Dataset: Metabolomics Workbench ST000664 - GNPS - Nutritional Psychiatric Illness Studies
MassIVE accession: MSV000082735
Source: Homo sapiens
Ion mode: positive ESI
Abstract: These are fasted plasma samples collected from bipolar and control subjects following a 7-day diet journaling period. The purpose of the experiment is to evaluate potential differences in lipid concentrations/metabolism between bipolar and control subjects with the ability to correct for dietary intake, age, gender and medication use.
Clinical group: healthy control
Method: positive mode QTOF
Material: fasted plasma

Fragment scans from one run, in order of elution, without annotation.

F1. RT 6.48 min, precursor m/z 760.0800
(124.9997, 61),(184.0726, 1000),(185.0759, 317),(186.0771, 55),(757.1298, 33)

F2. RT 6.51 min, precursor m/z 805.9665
(184.0732, 720),(185.0773, 56),(622.4814, 39),(623.5009, 66),(746.4875, 38),
(747.4987, 52),(747.5735, 125),(758.5623, 66),(759.5674, 74),(784.5815, 860),
(785.5862, 1000),(786.5874, 297)

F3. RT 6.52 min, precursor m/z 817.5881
(184.0730, 140),(758.5635, 93),(759.5699, 1000),(808.5805, 47),(809.5814, 45)

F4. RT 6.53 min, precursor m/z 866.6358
(184.0726, 105),(808.5828, 1000),(866.6354, 157)

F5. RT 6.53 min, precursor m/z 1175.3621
(184.0725, 141),(758.5652, 644),(759.5691, 141),(760.5765, 43),(780.5491, 79),
(781.5536, 67),(782.5632, 237),(783.5716, 104),(784.5790, 1000),(785.5850, 231),
(786.5856, 58),(806.5596, 128),(807.5693, 154),(808.5818, 539),(809.5867, 84),
(1175.3531, 168)

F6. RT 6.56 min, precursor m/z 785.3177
(86.0976, 34),(124.9999, 77),(184.0727, 1000),(185.0755, 327),(783.0650, 119)

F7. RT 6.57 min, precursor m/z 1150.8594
(184.0732, 92),(758.5656, 1000),(759.5685, 499),(784.5823, 529),(785.5859, 248)

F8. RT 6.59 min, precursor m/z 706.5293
(184.0724, 478),(185.0762, 34),(706.5359, 1000)

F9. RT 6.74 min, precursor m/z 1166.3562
(184.0731, 251),(731.6096, 100),(734.5664, 234),(735.5764, 102),(742.5710, 719),
(743.5930, 101),(745.5929, 97),(753.5698, 103),(758.5623, 289),(764.5546, 153),
(766.5793, 175),(768.5851, 788),(769.5751, 107),(769.6075, 127),(770.5822, 166),
(772.5764, 803),(773.5789, 172),(780.5548, 240),(782.5579, 135),(784.5785, 1000),
(785.5906, 174),(786.5894, 138),(790.5781, 147),(792.5772, 134),(806.5685, 344),
(810.6104, 149),(832.5740, 97),(1166.3405, 895)

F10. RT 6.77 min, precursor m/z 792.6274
(184.0732, 1000),(526.3274, 43),(651.5293, 68),(734.5657, 944),(790.0455, 48)

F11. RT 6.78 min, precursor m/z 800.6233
(184.0733, 275),(742.5718, 1000),(772.5792, 35),(773.5820, 39)

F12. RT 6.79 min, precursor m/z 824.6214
(184.0736, 299),(185.0770, 37),(766.5687, 1000),(810.5925, 36)

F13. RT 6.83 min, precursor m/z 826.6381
(184.0735, 137),(768.5877, 1000),(826.6389, 214)

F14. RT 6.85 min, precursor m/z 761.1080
(86.0975, 41),(124.9998, 85),(184.0726, 1000),(185.0751, 151),(758.1420, 45),
(759.1381, 43)

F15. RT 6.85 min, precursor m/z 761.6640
(86.0973, 45),(124.9997, 108),(184.0724, 1000),(184.8498, 45),(184.9625, 69),
(185.0749, 383),(496.3390, 38),(497.3401, 50),(578.5183, 33),(759.1415, 221)

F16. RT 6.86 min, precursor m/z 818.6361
(184.0732, 145),(760.5807, 1000)

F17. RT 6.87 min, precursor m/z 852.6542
(184.0724, 118),(794.6019, 1000),(852.6560, 120)

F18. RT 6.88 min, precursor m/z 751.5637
(203.1796, 61),(292.2991, 38),(293.3029, 33),(361.2726, 878),(362.2760, 1000),
(364.2596, 158),(365.2635, 111),(387.2879, 323),(388.2914, 433),(390.2756, 655),
(391.2788, 623),(465.3135, 31),(484.2796, 70),(485.2848, 90),(609.5186, 66),
(610.5244, 970),(733.5322, 116),(749.1327, 42)

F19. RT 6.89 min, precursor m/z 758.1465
(184.0733, 1000)

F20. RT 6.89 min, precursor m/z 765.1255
(184.0725, 1000),(185.0758, 467),(186.0781, 544),(187.0792, 159),(498.3523, 30),
(579.5358, 476),(580.5362, 575),(582.4955, 61),(610.5112, 37),(623.5367, 50),
(705.4712, 40),(735.5566, 32),(735.5906, 32),(746.5676, 37),(746.6099, 34),
(747.5750, 46),(760.5820, 182),(761.5773, 136),(761.6117, 57),(762.1526, 46),
(762.5869, 84),(763.5905, 40)

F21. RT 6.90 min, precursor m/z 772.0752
(184.0734, 1000),(185.0769, 87),(577.5167, 37),(599.5012, 97),(600.5040, 68),
(723.4940, 138),(724.4961, 101),(760.5831, 861),(761.5872, 759),(762.5890, 47),
(772.0753, 150)

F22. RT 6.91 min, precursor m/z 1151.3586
(184.0730, 82),(723.4886, 72),(748.5865, 33),(760.5814, 1000),(761.5873, 168),
(762.5845, 32),(782.5660, 909),(783.5692, 117),(1151.3646, 343)

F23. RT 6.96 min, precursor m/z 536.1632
(147.0650, 106),(149.0439, 40),(207.0299, 26),(221.0828, 56),(223.0611, 30),
(265.0227, 24),(281.0514, 745),(299.0614, 90),(326.9650, 133),(341.0179, 97),
(415.0365, 246),(503.1083, 348),(519.1396, 260),(536.1644, 1000)

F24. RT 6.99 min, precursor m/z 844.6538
(184.0728, 118),(786.5966, 1000),(844.6486, 156)

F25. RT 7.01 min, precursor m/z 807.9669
(184.0733, 491),(185.0760, 50),(625.5154, 43),(749.5098, 52),(786.5977, 906),
(787.6017, 1000),(788.6025, 259)

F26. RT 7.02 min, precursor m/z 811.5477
(125.0000, 68),(184.0730, 1000),(185.0759, 399),(525.3725, 36),(808.9962, 158)

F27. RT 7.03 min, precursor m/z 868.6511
(184.0730, 104),(810.5991, 1000),(868.6486, 177)

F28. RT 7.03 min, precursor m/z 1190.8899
(184.0724, 96),(749.5012, 32),(760.5804, 33),(774.5975, 48),(786.5969, 1000),
(787.6003, 373),(788.6043, 34),(808.5764, 716),(809.5803, 371),(810.5939, 306),
(811.5969, 56),(1190.8831, 322)

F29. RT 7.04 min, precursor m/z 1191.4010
(184.0730, 65),(786.5975, 1000),(787.5986, 190),(788.6032, 37),(808.5795, 149),
(809.5800, 133),(810.5956, 502),(811.6042, 48),(1191.3854, 93)

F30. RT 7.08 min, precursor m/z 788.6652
(125.0000, 59),(184.0730, 1000),(185.0761, 549),(186.0777, 277),(786.0739, 151)

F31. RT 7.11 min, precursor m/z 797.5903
(184.0734, 1000),(185.0758, 69),(625.5154, 96),(656.5587, 47),(749.5072, 127),
(786.5984, 870),(787.6026, 77),(788.6079, 35)

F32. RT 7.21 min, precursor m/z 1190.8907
(184.0723, 81),(259.1713, 32),(264.2689, 60),(516.5170, 40),(534.5232, 1000),
(552.5355, 539),(744.5763, 35),(749.5013, 38),(749.5356, 34),(760.5854, 132),
(761.5864, 76),(774.6020, 161),(775.5920, 59),(775.6312, 35),(782.5632, 126),
(786.5968, 909),(787.6038, 344),(788.6046, 86),(808.5793, 556),(809.5793, 332),
(810.5974, 137),(812.6129, 331),(813.6086, 54),(813.6343, 56),(814.5892, 37),
(834.6001, 101),(835.5970, 72),(1190.8840, 721)

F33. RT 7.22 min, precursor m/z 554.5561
(253.2714, 36),(264.2687, 252),(265.2718, 427),(266.2750, 222),(282.2802, 35),
(283.2821, 63),(284.2841, 36),(518.5182, 121),(534.5250, 33),(536.5309, 1000)

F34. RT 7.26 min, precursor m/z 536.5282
(110.1010, 11),(252.2703, 32),(253.2725, 45),(254.2759, 22),(264.2669, 169),
(265.2715, 307),(266.2751, 177),(281.0493, 48),(282.2790, 18),(283.2828, 49),
(284.2908, 27),(503.1126, 31),(506.5176, 18),(506.5378, 19),(518.5196, 92),
(519.1276, 11),(536.5317, 1000)

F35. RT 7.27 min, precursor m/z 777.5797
(184.0736, 148),(185.0762, 37),(294.3123, 36),(307.2982, 44),(308.3018, 37),
(385.2732, 848),(386.2761, 1000),(392.2915, 471),(393.2947, 410),(508.2804, 45),
(509.2828, 74),(635.5406, 40),(636.5388, 660),(719.5806, 129),(759.5543, 59)

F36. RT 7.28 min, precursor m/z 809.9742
(184.0734, 1000),(604.5391, 42),(626.5207, 168),(750.5090, 222),(786.5996, 68),
(787.5992, 66),(788.6067, 63),(789.6094, 32),(807.6310, 32)

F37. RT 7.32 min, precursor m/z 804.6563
(184.0739, 137),(746.6052, 1000),(804.6533, 177)

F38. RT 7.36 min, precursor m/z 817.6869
(184.0728, 365),(758.5178, 30),(759.5629, 76),(759.6337, 1000)

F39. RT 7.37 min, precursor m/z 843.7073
(184.0725, 214),(785.5822, 67),(785.6482, 1000),(843.6957, 192)

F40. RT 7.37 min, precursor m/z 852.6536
(184.0726, 123),(794.6016, 1000),(852.6477, 319)

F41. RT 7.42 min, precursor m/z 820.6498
(184.0735, 186),(762.5958, 1000)

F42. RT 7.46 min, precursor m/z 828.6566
(184.0742, 144),(770.6024, 1000),(828.6451, 445)

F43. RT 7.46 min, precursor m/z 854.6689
(184.0739, 105),(796.6169, 1000),(854.6675, 148)

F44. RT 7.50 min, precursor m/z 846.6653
(184.0735, 105),(788.6121, 1000),(846.6613, 173)

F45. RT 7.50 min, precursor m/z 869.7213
(184.0733, 156),(811.5791, 32),(811.6652, 1000),(869.7151, 172)

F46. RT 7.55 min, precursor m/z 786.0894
(184.0741, 1000)

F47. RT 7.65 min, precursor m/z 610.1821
(147.0661, 18),(221.0848, 88),(266.9997, 80),(281.0519, 96),(311.2595, 57),
(313.2743, 245),(326.9660, 17),(337.2738, 219),(339.2900, 61),(355.0706, 510),
(371.1012, 17),(400.9850, 56),(415.0382, 41),(489.0544, 20),(575.5021, 441),
(577.1246, 25),(593.5139, 26),(610.1842, 1000)

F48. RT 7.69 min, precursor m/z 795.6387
(184.0726, 21),(612.5654, 126),(736.5580, 237),(795.6292, 1000)

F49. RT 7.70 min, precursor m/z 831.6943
(184.0737, 348),(773.6460, 714),(831.6931, 1000)

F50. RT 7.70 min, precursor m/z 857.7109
(184.0731, 174),(195.0355, 345),(799.6594, 1000)

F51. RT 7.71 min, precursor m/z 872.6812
(184.0731, 110),(814.6296, 1000),(872.6705, 327)
